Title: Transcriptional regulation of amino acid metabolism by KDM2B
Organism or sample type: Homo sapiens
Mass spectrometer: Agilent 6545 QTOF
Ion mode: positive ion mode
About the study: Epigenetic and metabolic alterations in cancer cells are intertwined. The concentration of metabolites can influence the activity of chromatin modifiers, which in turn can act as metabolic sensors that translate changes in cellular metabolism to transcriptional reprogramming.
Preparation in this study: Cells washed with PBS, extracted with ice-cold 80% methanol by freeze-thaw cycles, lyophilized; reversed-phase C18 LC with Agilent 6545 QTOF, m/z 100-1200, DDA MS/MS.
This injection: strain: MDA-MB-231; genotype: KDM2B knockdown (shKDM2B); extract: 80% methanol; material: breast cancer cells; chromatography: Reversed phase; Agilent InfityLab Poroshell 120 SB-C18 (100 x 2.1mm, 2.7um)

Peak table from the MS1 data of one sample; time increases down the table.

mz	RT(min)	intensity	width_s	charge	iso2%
477.1463	2.29	6.5e5	3	1	-
318.0540	2.29	4.6e5	3	-	-
132.1017	2.29	3.4e5	16	-	-
107.0491	2.29	2.3e5	6	-	-
226.0445	2.29	1.8e5	6	-	-
341.1301	2.29	1.8e5	3	-	-
189.1229	2.30	3.2e5	4	-	-
247.1281	2.31	7.0e5	4	1	-
262.0369	2.31	3.6e5	6	-	-
191.1456	2.31	2.7e5	42	-	-
352.1164	2.33	2.9e5	4	-	-
87.0808	2.33	2.3e5	44	-	-
775.2100	2.34	6.4e5	4	1	13
360.0825	2.34	2.8e5	4	-	-
253.0841	2.34	1.8e5	4	-	-
177.1227	2.35	6.4e5	5	-	-
154.0469	2.35	4.7e5	4	-	-
246.1438	2.35	1.6e5	4	-	-
143.1064	2.35	1.6e5	25	-	-
90.0553	2.36	1.1e6	5	-	-
259.0917	2.36	2.5e5	4	-	-
158.0808	2.36	1.8e5	3	-	-
156.1380	2.37	1.2e6	5	-	-
207.9658	2.39	1.4e5	27	-	-
90.9480	2.40	2.9e5	119	-	-
155.1063	2.40	1.4e5	38	-	-
515.1102	2.41	2.6e5	5	1	9
84.9601	2.42	2.8e5	348	-	-
233.1128	2.43	3.2e5	4	-	-
136.9528	2.45	4.3e5	69	-	-
177.9555	2.46	5.8e5	121	-	-
167.9712	2.46	5.2e5	100	-	-
148.9757	2.46	2.0e5	20	-	-
149.9606	2.48	8.6e5	113	-	-
322.1055	2.48	5.6e5	5	-	-
219.1334	2.48	2.9e5	4	-	-
158.1536	2.48	1.4e5	12	-	-
247.1282	2.49	1.1e6	4	1	-
131.9611	2.49	1.4e5	39	-	-
260.1599	2.50	5.7e5	4	1	-
159.9687	2.50	2.8e5	137	-	-
162.9683	2.50	2.4e5	68	-	-
143.0812	2.50	1.6e5	4	-	-
323.0896	2.50	1.6e5	4	-	-
180.1014	2.52	4.3e5	6	-	-
311.1232	2.53	5.0e5	4	1	-
220.0811	2.54	3.6e5	4	-	-
177.1594	2.54	2.1e5	6	-	-
249.0287	2.54	1.7e5	5	-	-
263.0446	2.55	6.5e5	6	-	-
232.0257	2.55	6.3e5	6	1	29
362.1126	2.55	4.0e5	3	-	-
285.1775	2.55	2.7e5	3	-	-
363.1208	2.55	2.5e5	3	-	-
447.2015	2.55	2.1e5	3	1	-
317.1150	2.55	1.5e5	3	-	-
277.0237	2.56	2.8e5	6	-	-
216.0538	2.56	2.2e5	6	-	-
347.1485	2.56	1.9e5	5	-	-
237.0894	2.57	2.1e5	5	-	-
129.0909	2.57	1.5e5	184	-	-
278.1240	2.59	1.9e5	5	-	-
162.9914	2.59	1.7e5	4	-	-
192.0859	2.60	3.7e5	5	-	-
314.0904	2.61	1.5e5	4	-	-
136.0615	2.63	4.3e5	85	-	-
158.0960	2.63	2.0e5	30	-	-
281.0792	2.63	1.9e5	4	-	-
294.0997	2.63	1.8e5	4	-	-
120.9807	2.64	4.7e5	90	-	-
371.6039	2.64	3.7e5	5	2	-
455.0887	2.64	1.6e5	5	-	-
233.1491	2.66	1.1e6	4	1	-
117.1022	2.66	5.8e5	211	-	-
253.1175	2.67	2.7e5	5	1	-
364.1162	2.70	2.3e5	4	-	-
239.1022	2.71	1.4e5	3	-	-
263.0446	2.73	8.1e5	6	1	-
232.0257	2.73	6.4e5	6	-	-
277.0233	2.73	3.4e5	6	-	-
363.1214	2.73	3.0e5	4	-	-
347.1485	2.73	2.9e5	4	-	-
216.0537	2.73	2.6e5	6	-	-
234.0265	2.73	2.3e5	6	-	-
362.1121	2.74	5.0e5	4	-	-
447.2005	2.74	3.4e5	4	1	-
578.2964	2.74	2.1e5	3	-	-
285.1774	2.74	2.1e5	4	-	-
95.0857	2.74	2.1e5	93	-	-
267.1002	2.74	1.7e5	5	-	-
432.2378	2.74	1.7e5	4	-	-
483.1780	2.74	1.6e5	4	-	-
286.0759	2.74	1.5e5	5	-	-
177.1593	2.75	1.9e5	6	-	-
402.0933	2.75	1.8e5	4	-	-
143.1064	2.75	1.6e5	82	-	-
210.1959	2.78	1.6e5	8	-	-
152.9688	2.78	1.5e5	108	-	-
223.9789	2.81	5.1e5	5	-	-
107.0524	2.81	3.3e5	6	-	-
295.0949	2.83	4.7e5	4	1	-
362.0851	2.85	2.2e5	4	1	-
288.0640	2.85	1.8e5	4	-	-
86.0604	2.89	1.3e6	4	-	-
152.0563	2.89	7.4e5	4	-	-
102.9704	2.89	5.3e5	116	-	-
191.1386	2.89	3.8e5	3	-	-
261.1439	2.91	1.2e6	4	1	-
291.0689	2.91	1.1e6	4	1	-
559.1504	2.91	1.7e5	4	-	-
666.1302	2.91	1.6e5	6	1	-
400.0305	2.91	1.6e5	4	1	-
537.1671	2.92	5.9e5	4	1	-
313.0938	2.92	2.1e5	4	-	-
340.1415	2.92	1.8e5	5	1	-
151.0751	2.92	1.5e5	37	-	-
160.0751	2.95	5.1e5	4	-	-
177.1016	2.96	3.6e5	4	-	-
249.0535	2.97	4.2e5	4	1	-
191.1456	2.97	2.4e5	106	-	-
313.1733	2.98	1.7e5	4	2	-
203.1383	2.99	9.1e5	4	-	-
474.5619	2.99	1.7e5	4	3	-
221.0917	3.01	4.7e5	4	-	-
276.1435	3.01	3.9e5	16	-	-
307.0821	3.02	2.5e5	4	-	-
330.0588	3.02	1.5e5	4	-	-
337.0803	3.03	5.0e5	4	1	4
161.9808	3.03	2.9e5	44	-	-
209.1260	3.07	2.3e5	4	2	-
162.0580	3.08	3.5e5	3	-	-
131.9611	3.08	1.6e5	71	-	-
417.2442	3.08	1.5e5	4	1	-
239.1054	3.11	1.7e5	4	1	-
216.0294	3.13	1.7e5	4	-	-
189.1227	3.16	2.5e5	4	-	-
152.0701	3.19	2.2e5	52	-	-
164.0914	3.20	1.5e5	7	-	-
101.0599	3.21	2.7e5	433	-	-
269.1126	3.21	2.6e5	5	-	-
244.6443	3.23	2.0e5	7	-	-
270.1437	3.23	2.0e5	19	-	-
469.1042	3.27	1.8e5	4	1	-
296.1230	3.28	1.7e5	4	1	-
144.0651	3.29	3.3e5	6	-	-
158.0960	3.29	1.9e5	21	-	-
328.1491	3.29	1.6e5	23	1	-
200.0910	3.30	2.0e5	4	-	-
103.0867	3.30	1.5e5	67	-	-
499.1151	3.32	4.3e5	5	1	7
253.1175	3.32	2.6e5	4	1	-
104.9635	3.34	8.3e5	183	-	-
161.9808	3.34	4.0e5	23	-	-
205.0025	3.34	1.6e5	36	-	-
294.8823	3.34	1.5e5	64	-	-
151.0961	3.38	9.8e5	4	-	-
189.1226	3.38	7.4e5	4	-	-
350.1009	3.38	4.9e5	4	1	-
209.9814	3.38	3.1e5	173	-	-
168.1225	3.39	5.7e5	4	-	-
196.1538	3.39	4.9e5	4	-	-
85.0652	3.39	1.8e5	4	-	-
215.0480	3.40	1.7e5	3	-	-
310.1389	3.42	8.1e5	4	1	-
194.1172	3.42	5.6e5	32	-	-
308.0721	3.42	1.5e5	4	-	-
193.9865	3.44	2.7e5	31	-	-
100.1122	3.46	1.3e6	3	-	-
287.0753	3.47	1.5e5	4	2	-
297.1076	3.48	6.1e5	4	1	-
253.1175	3.48	4.1e5	4	-	-
314.0900	3.52	3.7e5	4	2	-
180.0685	3.54	1.1e6	4	-	-
236.0331	3.55	1.9e5	4	-	-
220.1711	3.55	1.5e5	4	-	-
217.1541	3.57	4.3e5	4	-	-
318.1655	3.57	4.0e5	4	1	-
205.0151	3.57	2.7e5	4	-	-
209.0917	3.58	6.6e5	4	1	-
311.1229	3.58	4.6e5	4	1	-
323.0685	3.59	2.3e5	4	2	-
158.1535	3.61	1.5e5	4	-	-
134.9962	3.63	8.1e5	383	-	-
198.2087	3.63	3.6e5	111	-	-
160.0752	3.66	8.1e5	4	-	-
294.1440	3.66	5.5e5	4	1	-
372.2110	3.67	3.7e5	4	2	-
285.0894	3.67	2.2e5	4	1	-
362.1552	3.69	2.5e5	4	1	-
401.2130	3.69	1.6e5	4	1	-
322.1864	3.70	2.8e5	4	1	-
295.0949	3.72	5.6e5	4	1	-
91.0393	3.72	1.5e5	16	-	-
281.1127	3.73	7.7e5	4	1	-
267.0964	3.73	6.2e5	3	-	-
235.1686	3.73	1.9e5	101	-	-
194.0475	3.76	8.2e5	3	-	-
260.1602	3.78	7.9e5	4	1	-
114.0913	3.79	3.0e5	4	-	-
247.1283	3.83	1.4e6	4	-	-
